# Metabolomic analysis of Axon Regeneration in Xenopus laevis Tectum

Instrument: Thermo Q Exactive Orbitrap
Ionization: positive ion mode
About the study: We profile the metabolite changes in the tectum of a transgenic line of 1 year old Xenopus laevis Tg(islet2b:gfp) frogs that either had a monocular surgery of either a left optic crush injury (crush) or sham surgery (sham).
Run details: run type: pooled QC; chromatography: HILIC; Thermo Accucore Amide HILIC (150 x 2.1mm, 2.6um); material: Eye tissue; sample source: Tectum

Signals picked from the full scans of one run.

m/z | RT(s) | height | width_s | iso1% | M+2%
312.3617 | 71 | 4.7e5 | 3 | - | -
525.2869 | 71 | 4.6e5 | 14 | - | -
681.4816 | 71 | 4.5e5 | 5 | - | -
158.1537 | 71 | 4.5e5 | 4 | - | -
449.3476 | 71 | 4.5e5 | 4 | - | -
71.0821 | 71 | 4.4e5 | 5 | - | -
652.4097 | 71 | 4.2e5 | 10 | - | -
678.4774 | 71 | 4.2e5 | 5 | - | -
417.2604 | 71 | 4.2e5 | 12 | - | -
540.4457 | 71 | 4.1e5 | 4 | - | -
546.3985 | 71 | 4.1e5 | 5 | - | -
496.4195 | 71 | 4.1e5 | 4 | - | -
703.3784 | 71 | 4.0e5 | 7 | - | -
228.1954 | 71 | 3.8e5 | 4 | - | -
202.1434 | 71 | 3.7e5 | 8 | - | -
533.3650 | 71 | 3.6e5 | 8 | - | -
786.5194 | 71 | 3.6e5 | 5 | - | -
713.4431 | 71 | 3.6e5 | 9 | - | -
732.5452 | 71 | 3.5e5 | 5 | - | -
830.5011 | 71 | 3.5e5 | 10 | - | -
388.3929 | 71 | 3.5e5 | 12 | - | -
502.3721 | 71 | 3.4e5 | 5 | - | -
367.1037 | 71 | 3.4e5 | 10 | - | -
570.4196 | 71 | 3.4e5 | 5 | - | -
387.0860 | 71 | 3.3e5 | 5 | - | -
790.5866 | 71 | 3.3e5 | 10 | - | -
415.2177 | 71 | 3.2e5 | 10 | - | -
660.4878 | 71 | 3.2e5 | 5 | - | -
605.4220 | 71 | 3.2e5 | 4 | - | -
527.3104 | 71 | 3.2e5 | 4 | - | -
584.4717 | 71 | 3.2e5 | 5 | - | -
749.3970 | 71 | 3.1e5 | 5 | - | -
834.5761 | 71 | 3.1e5 | 10 | - | -
444.3078 | 71 | 3.0e5 | 5 | - | -
672.5237 | 71 | 2.9e5 | 8 | - | -
713.4203 | 71 | 2.9e5 | 5 | - | -
326.2529 | 71 | 2.8e5 | 10 | - | -
568.4556 | 71 | 2.8e5 | 5 | - | -
386.2376 | 71 | 2.8e5 | 7 | - | -
121.0163 | 74 | 1.5e6 | 6 | - | -
340.3203 | 74 | 1.4e6 | 8 | - | -
320.2886 | 74 | 1.3e6 | 6 | - | -
719.3519 | 74 | 1.1e6 | 4 | 42 | -
414.2145 | 74 | 1.0e6 | 4 | - | -
763.3781 | 74 | 8.1e5 | 8 | - | -
459.3074 | 74 | 8.0e5 | 4 | - | -
121.9744 | 74 | 8.0e5 | 4 | - | -
188.1642 | 74 | 7.9e5 | 8 | - | -
589.2705 | 74 | 7.8e5 | 8 | - | -
588.2770 | 74 | 7.6e5 | 7 | - | -
686.3944 | 74 | 7.4e5 | 8 | - | -
607.3804 | 74 | 6.9e5 | 13 | - | -
633.2961 | 74 | 6.7e5 | 9 | - | -
585.2872 | 74 | 6.6e5 | 8 | - | -
676.3291 | 74 | 6.4e5 | 10 | - | -
302.2836 | 74 | 6.3e5 | 4 | - | -
126.1277 | 74 | 6.1e5 | 8 | - | -
523.3216 | 74 | 6.1e5 | 6 | - | -
545.2445 | 74 | 6.0e5 | 7 | - | -
593.3649 | 74 | 5.7e5 | 10 | - | -
665.4229 | 74 | 5.5e5 | 12 | - | -
677.3224 | 74 | 5.5e5 | 8 | - | -
439.3813 | 74 | 5.5e5 | 10 | - | -
264.0916 | 74 | 5.4e5 | 6 | - | -
251.1848 | 74 | 5.3e5 | 6 | - | -
796.5403 | 74 | 5.3e5 | 6 | - | -
280.2994 | 74 | 5.0e5 | 10 | - | -
331.2083 | 74 | 4.9e5 | 8 | - | -
366.1599 | 74 | 4.8e5 | 12 | - | -
637.3914 | 74 | 4.7e5 | 10 | - | -
730.4206 | 74 | 4.6e5 | 10 | - | -
410.1859 | 74 | 4.6e5 | 8 | - | -
651.4070 | 74 | 4.4e5 | 10 | - | -
590.4248 | 74 | 4.4e5 | 5 | - | -
452.3937 | 74 | 4.4e5 | 13 | - | -
659.5120 | 74 | 4.2e5 | 6 | - | -
460.3104 | 74 | 4.1e5 | 9 | - | -
746.5603 | 74 | 4.1e5 | 6 | - | -
679.4015 | 74 | 3.7e5 | 10 | - | -
840.5656 | 74 | 3.7e5 | 9 | - | -
573.4393 | 74 | 3.6e5 | 5 | - | -
411.3501 | 74 | 3.5e5 | 9 | - | -
229.2715 | 74 | 3.4e5 | 7 | - | -
422.3830 | 74 | 3.3e5 | 6 | - | -
753.5171 | 74 | 3.2e5 | 6 | - | -
289.1405 | 74 | 3.0e5 | 5 | - | -
500.2992 | 74 | 2.8e5 | 10 | - | -
689.5220 | 74 | 2.8e5 | 10 | - | -
774.5553 | 74 | 2.5e5 | 6 | - | -
277.0822 | 74 | 2.5e5 | 7 | - | -
708.4879 | 76 | 1.5e6 | 10 | 39 | -
111.0918 | 76 | 1.4e6 | 6 | - | -
520.3317 | 76 | 1.3e6 | 10 | - | -
132.1018 | 76 | 1.2e6 | 5 | - | -
462.3487 | 76 | 1.2e6 | 6 | 26 | -
284.3374 | 76 | 1.2e6 | 8 | - | -
141.1384 | 76 | 1.2e6 | 6 | - | -
103.0950 | 76 | 1.1e6 | 5 | - | -
368.3515 | 76 | 1.0e6 | 4 | - | -
233.0781 | 76 | 9.3e5 | 6 | - | -
